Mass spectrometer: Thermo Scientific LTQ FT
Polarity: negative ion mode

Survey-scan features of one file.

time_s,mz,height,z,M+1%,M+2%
2725,752.330,8.5e2,-,-,-
2728,546.048,1.2e3,-,-,-
2731,639.237,8.2e2,-,-,-
2733,442.926,1.6e3,-,-,-
2739,717.299,1.6e3,-,-,-
2742,962.501,1.1e3,-,-,-
2742,1470.629,8.9e2,-,-,-
2747,541.266,6.1e3,1,27,-
2750,687.579,1.3e3,-,-,-
2755,613.251,9.1e3,1,29,7
2755,568.073,7.3e3,-,-,-
2755,569.261,1.6e3,1,44,-
2755,1320.659,1.6e3,-,-,-
2755,635.233,1.5e3,-,-,-
2758,661.385,1.4e3,1,46,-
2760,219.966,2.3e3,-,-,-
2763,1138.533,2.5e3,1,70,-
2763,1259.636,1.2e3,-,-,-
2766,478.061,2.9e3,-,-,-
2769,761.326,1.3e3,-,-,-
2769,406.061,1.2e3,-,-,-
2769,1456.628,9.1e2,-,-,-
2769,805.352,8.4e2,-,-,-
2774,288.947,7.9e3,-,-,-
2774,615.303,4.9e3,1,33,-
2774,354.937,3.9e3,1,12,-
2774,681.275,3.1e3,1,37,-
2774,483.224,3.0e3,1,23,-
2777,569.225,6.7e3,1,26,-
2777,527.251,4.0e3,1,30,-
2777,322.123,1.5e3,-,-,-
2777,525.235,1.5e3,-,-,-
2777,623.241,1.2e3,-,-,-
2777,591.206,1.1e3,-,-,-
2780,348.920,3.9e3,-,-,-
2788,911.249,9.8e2,-,-,-
2788,1138.663,7.3e2,-,-,-
2791,1005.287,8.1e2,-,-,-
2791,875.283,7.6e2,-,-,-
2793,728.387,2.8e3,-,-,-
